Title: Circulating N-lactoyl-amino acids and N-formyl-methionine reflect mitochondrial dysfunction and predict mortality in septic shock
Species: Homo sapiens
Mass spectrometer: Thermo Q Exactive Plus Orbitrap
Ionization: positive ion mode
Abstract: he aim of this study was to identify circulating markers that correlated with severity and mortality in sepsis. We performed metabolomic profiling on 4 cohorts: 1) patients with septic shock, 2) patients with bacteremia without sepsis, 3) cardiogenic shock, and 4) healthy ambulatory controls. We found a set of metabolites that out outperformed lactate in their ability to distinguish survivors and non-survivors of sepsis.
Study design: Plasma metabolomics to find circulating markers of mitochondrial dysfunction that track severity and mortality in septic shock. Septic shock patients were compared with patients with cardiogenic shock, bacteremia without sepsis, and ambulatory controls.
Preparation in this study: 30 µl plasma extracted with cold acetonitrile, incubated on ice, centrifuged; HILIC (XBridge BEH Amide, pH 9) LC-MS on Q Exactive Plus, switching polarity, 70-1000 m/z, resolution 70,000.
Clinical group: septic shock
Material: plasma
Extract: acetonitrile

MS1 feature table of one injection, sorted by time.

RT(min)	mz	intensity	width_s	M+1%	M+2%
5.61	414.762	1.6e5	15	-	-
5.63	208.119	1.4e6	5	-	-
5.63	405.079	1.2e6	5	-	-
5.63	232.842	7.6e5	9	-	-
5.63	210.122	4.9e5	5	-	-
5.63	376.788	4.7e5	7	-	-
5.63	74.060	4.5e5	5	-	-
5.63	309.100	4.0e5	5	-	-
5.63	316.786	2.9e5	8	-	-
5.63	234.840	2.8e5	8	-	-
5.63	158.056	2.8e5	5	-	-
5.63	412.764	2.7e5	9	-	-
5.63	94.933	2.5e5	5	-	-
5.63	242.967	2.0e5	5	-	-
5.63	476.744	1.9e5	5	-	-
5.63	278.830	1.6e5	19	-	-
5.63	572.741	1.4e5	5	-	-
5.65	314.787	6.7e5	8	-	-
5.65	276.832	6.1e5	9	-	-
5.65	293.954	5.6e5	5	-	-
5.65	178.951	5.0e5	6	-	-
5.65	118.061	3.4e5	6	-	-
5.65	378.786	1.6e5	7	-	-
5.65	370.754	1.4e5	5	-	-
5.65	338.832	1.4e5	7	-	-
5.65	104.071	1.2e5	6	-	-
5.67	172.166	1.4e6	5	-	-
5.67	197.976	8.7e5	5	-	-
5.67	111.148	5.6e5	5	-	-
5.67	163.110	4.1e5	5	-	-
5.67	84.044	2.7e5	5	-	-
5.67	294.101	2.5e5	5	-	-
5.67	229.118	1.8e5	5	-	-
5.67	194.117	1.7e5	6	-	-
5.67	414.743	1.4e5	5	-	-
5.69	229.155	1.2e6	6	-	-
5.69	355.012	6.4e5	4	-	-
5.69	118.086	5.0e5	6	-	-
5.69	124.087	2.4e5	10	-	-
5.69	241.155	2.4e5	5	-	-
5.69	201.044	1.6e5	17	-	-
5.69	126.103	1.2e5	6	-	-
5.69	118.123	1.2e5	8	-	-
5.69	91.054	8.3e4	9	-	-
5.69	99.055	8.0e4	6	-	-
5.71	129.066	1.3e6	5	-	-
5.71	220.941	9.7e5	5	-	-
5.71	144.048	6.1e5	3	-	-
5.73	636.946	1.5e6	5	-	-
5.73	241.131	1.3e6	5	-	-
5.73	546.955	1.2e6	6	-	-
5.73	122.964	1.1e6	5	-	-
5.73	291.128	1.1e6	6	-	-
5.73	718.948	9.9e5	6	-	-
5.73	125.021	8.6e5	5	-	-
5.73	266.097	7.1e5	9	-	-
5.73	199.142	6.0e5	6	-	-
5.73	214.056	5.0e5	8	-	-
5.73	85.089	4.6e5	7	-	-
5.73	154.059	4.4e5	8	-	-
5.73	176.041	4.4e5	7	-	-
5.73	357.157	4.4e5	9	-	-
5.75	694.987	1.4e6	8	19	-
5.75	288.079	1.3e6	6	-	-
5.75	257.143	1.1e6	5	-	-
5.75	206.076	1.0e6	6	-	-
5.75	370.082	9.5e5	6	-	-
5.75	335.095	9.0e5	5	-	-
5.75	299.984	8.1e5	6	-	-
5.75	298.025	7.8e5	7	-	-
5.75	301.035	7.6e5	6	-	-
5.75	698.981	7.3e5	5	-	-
5.75	800.952	7.3e5	5	-	-
5.75	628.959	7.1e5	9	-	-
5.75	534.975	6.9e5	6	-	-
5.75	410.039	6.5e5	5	-	-
5.75	616.978	6.3e5	8	-	-
5.75	452.085	6.0e5	5	-	-
5.75	858.994	5.6e5	6	-	-
5.75	657.979	5.6e5	13	-	-
5.75	492.041	5.5e5	5	-	-
5.75	301.990	5.4e5	5	-	-
5.75	135.977	5.0e5	6	-	-
5.75	669.959	4.3e5	7	-	-
5.75	159.996	4.0e5	5	-	-
5.75	505.473	3.7e5	5	-	-
5.75	219.032	3.6e5	5	-	-
5.75	882.954	3.5e5	7	-	-
5.75	137.984	3.3e5	5	-	-
5.75	739.982	3.2e5	13	-	-
5.75	751.481	3.2e5	5	-	-
5.75	439.160	3.2e5	9	-	-
5.75	135.003	3.2e5	15	-	-
5.75	103.088	2.7e5	6	-	-
5.77	309.977	1.4e6	5	-	-
5.77	553.980	1.3e6	5	-	-
5.77	244.006	1.3e6	5	-	-
5.77	389.973	1.3e6	5	-	-
5.77	694.024	1.2e6	6	-	-
5.77	696.031	1.2e6	6	-	-
5.77	635.982	1.1e6	5	-	-
5.77	471.976	1.0e6	5	-	-
5.77	575.977	1.0e6	8	38	-
5.77	732.498	9.5e5	10	-	-
5.77	717.986	8.6e5	5	-	-
5.77	418.989	8.1e5	20	-	-
5.77	555.986	8.0e5	6	-	-
5.77	76.039	7.9e5	6	-	-
5.77	391.980	7.9e5	6	-	-
5.77	637.989	7.5e5	5	-	-
5.77	186.983	7.5e5	16	-	-
5.77	778.033	7.0e5	5	-	-
5.77	858.030	6.8e5	5	-	-
5.77	78.046	6.4e5	6	-	-
5.77	473.983	6.2e5	5	-	-
5.77	534.493	5.9e5	5	-	-
5.77	535.497	5.6e5	5	-	-
5.77	546.475	5.5e5	6	-	-
5.77	514.968	5.4e5	10	-	-
5.77	802.518	5.0e5	10	-	-
5.77	587.476	5.0e5	5	-	-
5.77	860.037	4.8e5	6	-	-
5.77	216.022	3.3e5	7	-	-
5.77	474.001	2.5e5	31	-	-
5.77	518.015	2.4e5	13	-	-
5.79	128.950	6.8e5	9	-	-
5.79	269.027	4.4e5	17	-	-
5.79	104.985	4.3e5	25	-	-
5.79	704.980	4.0e5	8	-	-
5.79	268.967	4.0e5	16	-	-
5.79	149.019	3.8e5	22	-	-
5.79	657.498	3.8e5	5	-	-
5.79	821.986	3.0e5	7	-	-
5.79	253.974	2.0e5	30	-	-
5.81	720.016	1.4e6	8	59	-
5.81	87.977	9.0e5	36	-	-
5.81	681.940	4.7e5	6	-	-
5.81	186.981	4.3e5	7	-	-
5.81	187.081	4.3e5	32	-	-
5.81	78.106	3.9e5	8	-	-
5.81	614.984	3.3e5	7	-	-
5.81	833.966	2.6e5	9	-	-
5.83	569.041	1.4e6	6	-	-
5.83	813.999	1.3e6	10	-	-
5.83	263.011	1.2e6	5	-	-
5.83	662.475	1.1e6	9	-	-
5.83	345.015	1.1e6	6	-	-
5.83	219.048	1.0e6	5	-	-
5.83	651.044	9.8e5	5	-	-
5.83	75.444	9.4e5	14	-	-
5.83	105.028	8.5e5	9	-	-
5.83	527.991	8.2e5	9	-	-
5.83	896.003	7.3e5	9	70	-
5.83	172.980	7.2e5	33	-	-
5.83	269.147	6.8e5	6	-	-
5.83	432.980	6.0e5	10	-	-
5.83	646.999	4.4e5	9	-	-
5.83	733.047	3.6e5	5	-	-
5.83	786.984	3.5e5	6	-	-
5.83	532.981	3.3e5	10	-	-
5.83	949.484	3.2e5	10	-	-
5.83	87.218	2.9e5	8	-	-
5.83	556.008	2.5e5	10	-	-
5.84	650.494	1.4e6	11	-	-
5.84	487.039	1.4e6	6	-	-
5.84	269.018	1.3e6	22	-	-
5.84	691.496	1.1e6	9	-	-
5.84	855.001	1.1e6	9	51	-
5.84	802.019	1.1e6	7	-	-
5.84	907.983	1.1e6	10	22	-
5.84	336.986	1.0e6	16	-	-
5.84	351.024	8.8e5	31	-	-
5.84	187.007	8.0e5	22	-	-
5.84	638.012	7.6e5	10	55	-
5.84	432.974	7.4e5	13	-	-
5.84	90.977	6.9e5	36	-	-
5.84	500.992	6.4e5	21	-	-
5.84	814.500	5.7e5	10	-	-
5.84	675.006	5.7e5	5	-	-
5.84	978.005	5.5e5	10	-	-
5.84	84.556	5.5e5	8	-	-
5.84	105.005	5.3e5	16	-	-
5.84	511.000	5.2e5	7	-	-
5.84	104.979	5.1e5	18	-	-
5.84	908.483	5.0e5	7	-	-
5.84	884.022	4.1e5	13	-	-
5.84	268.946	3.9e5	11	-	-
5.84	251.983	3.6e5	33	-	-
5.84	244.954	3.2e5	31	-	-
5.84	93.667	3.1e5	13	-	-
5.84	186.966	2.8e5	6	-	-
5.86	333.139	1.3e6	6	-	-
5.86	104.956	7.0e5	9	-	-
5.86	949.987	6.5e5	11	-	-
5.86	433.036	6.2e5	17	-	-
5.86	937.003	5.8e5	10	59	-
5.86	761.518	4.7e5	9	-	-
5.86	843.521	4.2e5	8	-	-
5.86	186.909	4.0e5	10	-	-
5.86	78.107	3.9e5	15	-	-
5.86	920.463	3.4e5	8	-	-
5.86	292.943	3.3e5	6	-	-
5.86	128.946	2.6e5	15	-	-
5.88	371.020	5.7e5	6	-	-
5.88	268.852	5.7e5	15	-	-
5.88	268.971	4.9e5	31	-	-
5.88	272.007	4.4e5	13	-	-
5.88	564.995	3.6e5	8	-	-
5.88	289.017	3.4e5	6	-	-
5.88	269.031	3.4e5	15	-	-
5.88	187.015	2.5e5	18	-	-
5.88	745.624	2.2e5	31	-	-
5.90	707.020	1.5e6	6	-	-
5.90	611.014	1.5e6	6	-	-
5.90	359.091	1.3e6	3	-	-
5.90	847.065	1.3e6	6	-	-
5.90	789.023	1.3e6	6	-	-
5.90	605.100	1.2e6	3	-	-
5.90	687.104	1.2e6	3	-	-
5.90	540.992	1.2e6	5	-	-
5.90	581.993	1.1e6	5	-	-
5.90	652.015	1.1e6	5	43	-
5.90	459.031	1.0e6	6	-	-
5.90	622.996	9.6e5	6	-	-
5.90	207.014	9.1e5	6	-	-
5.90	377.028	8.8e5	5	-	-
5.90	253.015	8.3e5	5	-	-
5.90	663.996	8.2e5	7	44	-
5.90	693.017	7.8e5	5	-	-
5.90	128.948	7.3e5	18	-	-
5.90	775.019	6.6e5	6	-	-
5.90	745.999	6.4e5	6	-	-
5.90	541.034	5.7e5	5	-	-
5.90	101.071	5.4e5	5	-	-
5.90	734.018	4.4e5	5	-	-
5.90	640.034	4.3e5	5	-	-
5.90	716.979	3.8e5	5	-	-
5.90	880.984	3.1e5	5	-	-
5.92	499.989	7.7e5	6	-	-
5.92	593.974	6.0e5	6	-	-
5.92	786.999	4.8e5	5	-	-
5.92	828.002	4.7e5	7	-	-
5.92	634.976	4.7e5	5	-	-
5.92	552.972	3.7e5	6	-	-
5.94	110.071	9.5e5	8	-	-
5.94	446.050	8.0e5	7	-	-
5.94	610.056	5.7e5	8	-	-
5.94	804.039	2.8e5	6	-	-
5.94	633.955	2.1e5	8	-	-
5.96	364.047	1.4e6	8	14	-
5.96	528.053	8.7e5	8	-	-
5.96	304.026	6.0e5	6	-	-
5.96	269.144	4.4e5	7	-	-
5.96	470.011	3.6e5	5	-	-
5.96	692.058	3.3e5	7	-	-
5.98	235.027	1.6e6	6	-	-
5.98	109.060	1.5e6	6	-	-
5.98	232.017	1.5e6	7	-	-
5.98	106.050	1.1e6	6	-	-
5.98	399.033	1.1e6	6	-	-
5.98	481.036	9.8e5	6	-	-
5.98	396.023	8.8e5	6	-	-
5.98	104.957	7.8e5	6	-	-
5.98	478.026	7.0e5	6	-	-
5.98	337.981	6.4e5	6	-	-
5.98	560.029	6.4e5	6	-	-
5.98	563.039	6.1e5	6	-	-
5.98	257.009	6.0e5	6	-	-
5.98	645.042	5.7e5	6	-	-
5.98	642.032	3.6e5	6	-	-
5.98	583.991	3.1e5	5	-	-
5.98	587.000	2.9e5	5	-	-
5.98	222.023	2.1e5	7	-	-
6.00	423.034	1.1e6	7	-	-
6.00	281.009	9.0e5	5	-	-
6.00	197.065	8.3e5	5	-	-
6.00	175.083	7.9e5	5	-	-
6.00	128.949	7.8e5	11	-	-
6.00	340.991	5.5e5	7	-	-
6.00	253.999	5.4e5	6	-	-
6.00	422.995	4.8e5	8	-	-
6.00	419.984	4.4e5	7	-	-
6.00	241.155	3.3e5	5	-	-
6.00	186.968	3.0e5	14	-	-
6.00	528.997	2.7e5	7	-	-
6.02	505.037	1.3e6	6	-	-
6.02	587.040	9.1e5	7	-	-
6.02	444.098	7.3e5	5	-	-
6.02	199.006	6.9e5	5	-	-
6.02	364.992	5.5e5	6	-	-
6.02	669.043	4.6e5	5	-	-
6.02	446.995	4.5e5	7	-	-
6.02	268.949	3.6e5	30	-	-
6.02	434.984	3.1e5	33	-	-
6.04	187.003	1.1e6	22	-	-
6.04	168.100	9.1e5	6	-	-
6.04	656.914	7.9e5	17	-	-
6.04	250.102	6.1e5	5	-	-
6.04	657.415	2.8e5	11	-	-
6.04	705.957	2.7e5	18	-	-
6.04	788.936	2.6e5	16	-	-
6.04	212.972	2.4e5	21	-	-
6.04	510.951	2.4e5	7	-	-
6.05	261.046	1.2e6	3	-	-
6.05	239.014	1.1e6	5	-	-
6.05	239.064	8.3e5	5	-	-
6.05	321.017	4.9e5	6	-	-
6.09	318.900	3.1e5	5	-	-
6.11	220.067	1.3e6	5	-	-
6.11	148.060	1.2e6	5	-	-
6.11	198.085	1.1e6	5	-	-
6.11	533.909	9.8e5	10	-	-
6.11	296.009	9.4e5	5	-	-
6.11	105.028	7.6e5	24	-	-
6.11	914.904	7.0e5	14	-	-
6.11	861.922	6.7e5	20	-	-
6.11	378.012	5.8e5	5	-	-
6.11	384.073	5.3e5	5	-	-
6.11	810.917	4.5e5	20	-	-
6.11	451.906	4.0e5	13	-	-
6.11	482.907	3.6e5	6	-	-
6.11	706.933	3.0e5	21	-	-
6.11	698.417	2.7e5	16	-	-
6.11	129.002	2.5e5	21	-	-
6.11	952.940	2.3e5	8	-	-
6.11	648.892	2.1e5	6	-	-
6.11	768.939	1.9e5	15	-	-
6.11	466.077	1.9e5	7	-	-
6.11	762.879	1.6e5	8	-	-
6.13	685.935	1.5e6	18	17	-
6.13	270.977	1.3e6	33	-	-
6.13	264.119	9.8e5	5	-	-
6.13	130.958	9.6e5	25	-	-
6.13	294.964	9.4e5	33	-	-
6.13	832.900	9.3e5	17	-	-
6.13	779.918	8.8e5	16	-	-
6.13	697.915	8.6e5	20	-	-
6.13	615.912	7.7e5	18	40	-
6.13	182.115	6.8e5	5	-	-
6.13	645.435	6.0e5	6	107	-
6.13	728.915	5.7e5	14	-	-
6.13	542.928	5.5e5	9	-	-
6.13	84.555	4.2e5	7	-	-
6.13	780.420	4.0e5	11	-	-
6.13	684.925	3.6e5	16	-	-
6.13	739.418	3.4e5	13	-	-
6.13	996.906	3.2e5	10	-	-
6.13	844.882	2.7e5	20	-	-
6.13	104.409	2.3e5	14	-	-
6.15	633.454	9.7e5	15	-	-
6.15	660.964	9.5e5	20	-	-
6.15	786.955	8.7e5	21	21	-
6.15	568.992	8.7e5	9	-	-
6.15	75.444	7.4e5	6	-	-
6.15	602.922	7.1e5	17	-	-
6.15	433.036	6.5e5	9	-	-
6.15	604.433	5.8e5	16	-	-
6.15	498.970	4.7e5	11	-	-
6.15	961.467	4.6e5	9	-	-
6.15	292.977	4.0e5	28	-	-
6.15	427.945	3.7e5	14	-	-
6.15	518.015	3.5e5	9	-	-
6.15	862.422	3.3e5	11	-	-
6.15	308.990	3.3e5	10	-	-
6.15	870.938	2.9e5	14	-	-
6.15	824.971	2.5e5	15	-	-
6.15	360.947	2.3e5	17	-	-
6.15	188.397	2.0e5	33	-	-
6.15	459.921	1.9e5	13	-	-
6.15	250.956	1.9e5	14	-	-
6.15	96.329	1.5e5	10	-	-
6.17	744.478	1.1e6	9	-	-
6.17	228.022	8.9e5	33	-	-
6.17	269.022	6.5e5	25	-	-
6.17	686.436	5.9e5	17	45	-
6.17	268.849	5.4e5	15	-	-
6.17	727.437	5.3e5	20	130	-
6.17	891.444	4.6e5	10	-	-
6.17	187.010	4.0e5	32	-	-
6.17	868.958	3.4e5	23	-	-
6.19	128.949	9.3e5	17	-	-
6.19	902.923	6.8e5	11	-	-
6.19	104.998	6.5e5	9	-	-
6.19	943.925	5.2e5	22	-	-
6.19	973.447	3.3e5	7	-	-
6.19	546.956	2.9e5	14	-	-
6.19	481.428	2.8e5	11	-	-
6.19	255.986	2.7e5	30	-	-
6.19	178.009	2.4e5	17	-	-
6.19	766.928	2.4e5	18	-	-
6.19	990.488	2.1e5	6	-	-
6.19	636.945	2.0e5	8	-	-
6.19	493.409	1.8e5	9	-	-
6.21	621.474	1.4e6	10	-	-
6.21	703.476	1.4e6	9	-	-
6.21	907.983	1.4e6	8	-	-
6.21	896.003	1.3e6	7	-	-
6.21	855.001	1.3e6	8	-	-
6.21	785.480	1.2e6	9	-	-
6.21	592.452	1.2e6	10	-	-
